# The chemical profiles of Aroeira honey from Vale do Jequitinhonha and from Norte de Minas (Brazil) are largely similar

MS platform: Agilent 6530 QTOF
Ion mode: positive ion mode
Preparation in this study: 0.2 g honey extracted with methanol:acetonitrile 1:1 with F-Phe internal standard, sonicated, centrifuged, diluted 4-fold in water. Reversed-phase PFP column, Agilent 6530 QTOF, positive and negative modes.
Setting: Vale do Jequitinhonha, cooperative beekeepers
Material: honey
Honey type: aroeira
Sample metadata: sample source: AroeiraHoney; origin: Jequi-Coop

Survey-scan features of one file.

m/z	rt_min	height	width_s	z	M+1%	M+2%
194.083	4.75	1.3e3	19	-	-	-
298.128	4.77	2.3e3	9	-	-	-
219.047	4.77	1.6e3	4	-	-	-
121.029	4.78	2.2e3	21	-	-	-
127.074	4.80	1.1e3	35	-	-	-
140.955	4.81	1.7e3	7	-	-	-
141.004	4.81	9.9e2	7	-	-	-
161.064	4.82	2.1e3	30	-	-	-
346.141	4.82	1.5e3	22	-	-	-
138.092	4.82	1.2e3	12	-	-	-
316.139	4.82	1.0e3	9	-	-	-
280.118	4.83	3.5e3	23	1	26	-
328.130	4.83	3.0e3	22	-	-	-
114.948	4.83	1.1e3	10	-	-	-
122.069	4.84	1.1e3	9	-	-	-
223.064	4.84	9.8e2	15	-	-	-
441.806	4.84	9.7e2	9	-	-	-
175.920	4.85	9.9e2	20	-	-	-
278.102	4.86	1.1e3	13	-	-	-
140.957	4.87	1.6e3	24	-	-	-
149.062	4.87	1.4e3	5	-	-	-
219.049	4.87	1.4e3	29	-	-	-
237.088	4.87	3.7e3	7	-	-	-
157.009	4.87	1.1e3	8	-	-	-
144.102	4.88	1.5e3	13	-	-	-
146.096	4.88	1.4e3	8	-	-	-
128.050	4.88	1.1e3	7	-	-	-
298.130	4.89	2.2e3	11	-	-	-
219.078	4.89	1.2e3	8	-	-	-
148.041	4.89	1.2e3	11	-	-	-
338.175	4.89	9.7e2	5	-	-	-
283.137	4.91	1.3e3	12	-	-	-
109.944	4.92	1.7e3	4	-	-	-
141.003	4.92	1.4e3	26	-	-	-
316.994	4.92	1.1e3	12	-	-	-
367.120	4.92	1.1e3	16	-	-	-
105.033	4.93	1.2e3	3	-	-	-
245.078	4.93	1.1e3	6	-	-	-
132.103	4.93	2.3e3	10	-	-	-
339.128	4.93	2.2e3	20	-	-	-
122.066	4.93	1.1e3	5	-	-	-
425.194	4.94	1.7e3	9	-	-	-
107.069	4.94	1.2e3	12	-	-	-
236.151	4.94	1.1e3	8	-	-	-
315.156	4.95	1.1e3	11	-	-	-
194.085	4.96	9.8e2	3	-	-	-
220.027	4.97	1.7e3	5	-	-	-
309.120	4.97	1.4e3	20	-	-	-
366.116	4.98	3.9e3	23	-	-	-
120.053	4.98	3.2e3	7	-	-	-
126.949	4.98	1.3e3	9	-	-	-
117.057	4.98	1.1e3	9	-	-	-
248.150	4.99	2.2e3	25	-	-	-
316.137	4.99	1.2e3	6	-	-	-
118.065	5.00	3.0e3	7	-	-	-
220.029	5.01	2.3e3	9	-	-	-
174.993	5.01	1.4e3	2	-	-	-
193.930	5.01	1.2e3	13	-	-	-
318.005	5.01	9.9e2	7	-	-	-
128.951	5.02	2.9e3	205	-	-	-
365.107	5.02	1.9e3	19	-	-	-
226.046	5.02	1.3e3	9	-	-	-
137.060	5.03	3.6e3	9	-	-	-
109.065	5.03	2.4e3	8	-	-	-
103.054	5.03	1.9e3	7	-	-	-
204.063	5.03	1.3e3	9	-	-	-
107.049	5.04	3.1e3	8	-	-	-
207.030	5.04	9.8e2	5	-	-	-
110.070	5.05	1.6e3	10	-	-	-
441.299	5.05	1.0e3	23	-	-	-
381.147	5.06	3.1e3	4	-	-	-
295.161	5.06	2.2e3	30	-	-	-
148.076	5.07	1.1e3	6	-	-	-
122.025	5.07	1.1e3	7	-	-	-
488.174	5.07	9.6e2	4	-	-	-
120.907	5.08	1.3e3	16	-	-	-
112.955	5.09	1.6e3	20	-	-	-
316.996	5.09	1.1e3	18	-	-	-
198.931	5.10	1.1e3	15	-	-	-
230.140	5.11	3.3e3	36	-	-	-
275.111	5.11	1.3e3	10	-	-	-
234.150	5.11	1.2e3	15	-	-	-
325.272	5.12	1.2e3	12	-	-	-
102.945	5.12	1.1e3	7	-	-	-
137.965	5.12	1.1e3	8	-	-	-
124.042	5.12	1.0e3	3	-	-	-
229.156	5.13	3.1e3	37	-	-	-
121.030	5.13	3.0e3	17	-	-	-
315.158	5.13	1.8e3	5	-	-	-
161.097	5.13	1.1e3	5	-	-	-
122.097	5.14	2.7e3	3	-	-	-
329.172	5.14	2.2e3	14	-	-	-
297.240	5.14	2.2e3	13	-	-	-
316.140	5.14	1.6e3	6	-	-	-
109.102	5.14	1.3e3	9	-	-	-
579.292	5.14	1.3e3	4	-	-	-
255.269	5.14	1.1e3	6	-	-	-
244.942	5.14	2.0e3	98	-	-	-
227.238	5.14	1.0e3	3	-	-	-
271.265	5.15	1.1e3	4	-	-	-
145.121	5.15	1.0e3	5	-	-	-
943.990	5.17	1.4e3	6	-	-	-
133.065	5.17	9.6e2	5	-	-	-
152.903	5.18	2.3e3	97	-	-	-
180.975	5.18	1.1e3	4	-	-	-
236.152	5.18	1.1e3	6	-	-	-
280.116	5.18	1.0e3	10	-	-	-
258.135	5.19	3.6e3	20	-	-	-
419.317	5.19	1.0e3	30	-	-	-
135.080	5.19	9.7e2	7	-	-	-
488.179	5.20	1.6e3	12	-	-	-
174.991	5.20	1.2e3	19	-	-	-
161.062	5.21	2.6e3	19	-	-	-
248.151	5.21	1.8e3	12	-	-	-
141.958	5.21	1.7e3	10	-	-	-
216.123	5.21	9.6e2	15	-	-	-
234.150	5.22	1.2e3	6	-	-	-
189.067	5.23	1.3e3	6	-	-	-
125.928	5.23	1.0e3	7	-	-	-
179.070	5.24	1.1e3	23	-	-	-
102.945	5.25	1.0e3	9	-	-	-
507.190	5.28	1.3e3	13	-	-	-
170.996	5.28	1.2e3	11	-	-	-
122.052	5.28	1.0e3	6	-	-	-
296.113	5.29	1.3e3	6	-	-	-
287.111	5.29	1.3e3	8	-	-	-
365.108	5.29	1.3e3	8	-	-	-
124.041	5.29	1.1e3	5	-	-	-
279.160	5.31	1.9e3	37	-	-	-
150.092	5.31	3.8e3	8	-	-	-
175.088	5.31	1.6e3	5	-	-	-
130.065	5.31	1.5e3	11	-	-	-
132.044	5.31	1.2e3	8	-	-	-
110.071	5.32	1.6e3	35	-	-	-
125.023	5.32	1.1e3	11	-	-	-
141.002	5.33	1.4e3	3	-	-	-
129.054	5.33	1.1e3	17	-	-	-
216.976	5.33	9.8e2	7	-	-	-
158.061	5.34	1.5e3	6	-	-	-
148.075	5.34	9.8e2	4	-	-	-
198.935	5.36	1.1e3	7	-	-	-
167.034	5.36	1.5e3	24	-	-	-
160.077	5.36	1.3e3	6	-	-	-
122.055	5.36	9.9e2	6	-	-	-
170.997	5.38	1.2e3	3	-	-	-
114.948	5.38	1.2e3	5	-	-	-
154.975	5.38	1.0e3	22	-	-	-
241.156	5.40	2.0e3	15	-	-	-
365.105	5.41	1.3e3	3	-	-	-
287.112	5.41	1.1e3	5	-	-	-
273.185	5.41	9.6e2	5	-	-	-
113.964	5.42	2.4e3	53	-	-	-
178.098	5.42	1.3e3	9	-	-	-
118.065	5.42	1.2e3	5	-	-	-
128.051	5.43	1.8e3	6	-	-	-
148.040	5.43	1.4e3	6	-	-	-
237.087	5.44	3.4e3	6	1	21	-
456.208	5.44	1.9e3	20	-	-	-
145.050	5.44	1.1e3	14	-	-	-
316.998	5.44	9.9e2	7	-	-	-
182.997	5.45	2.2e3	5	-	-	-
141.002	5.45	1.4e3	25	-	-	-
162.112	5.45	9.9e2	6	-	-	-
152.981	5.46	1.4e3	63	-	-	-
219.075	5.46	1.0e3	6	-	-	-
105.034	5.46	9.9e2	7	-	-	-
127.039	5.47	2.1e3	12	-	-	-
121.029	5.47	1.9e3	12	-	-	-
279.158	5.47	1.8e3	14	-	-	-
112.956	5.47	1.6e3	20	-	-	-
107.070	5.47	1.3e3	6	-	-	-
114.950	5.47	1.1e3	13	-	-	-
278.104	5.47	1.1e3	6	-	-	-
441.297	5.47	9.8e2	20	-	-	-
149.061	5.48	1.5e3	3	-	-	-
365.110	5.48	1.3e3	8	-	-	-
297.240	5.48	1.3e3	4	-	-	-
365.103	5.49	1.2e3	6	-	-	-
175.919	5.49	1.1e3	4	-	-	-
241.157	5.50	1.8e3	4	-	-	-
129.103	5.50	1.1e3	3	-	-	-
194.082	5.51	2.0e3	8	-	-	-
141.960	5.51	1.5e3	22	-	-	-
382.152	5.51	1.1e3	4	-	-	-
297.243	5.51	1.1e3	3	-	-	-
241.155	5.52	2.2e3	8	-	-	-
299.116	5.52	1.5e3	4	-	-	-
138.053	5.52	1.1e3	3	-	-	-
122.054	5.53	1.2e3	11	-	-	-
159.025	5.53	1.1e3	7	-	-	-
154.976	5.53	1.1e3	9	-	-	-
221.094	5.54	1.5e3	3	-	-	-
353.304	5.54	1.0e3	19	-	-	-
108.915	5.54	1.0e3	3	-	-	-
134.893	5.55	1.9e3	13	-	-	-
326.125	5.55	1.6e3	11	-	-	-
234.150	5.55	1.3e3	15	-	-	-
405.129	5.56	1.7e3	7	-	-	-
175.087	5.56	1.1e3	9	-	-	-
203.083	5.57	1.5e3	7	-	-	-
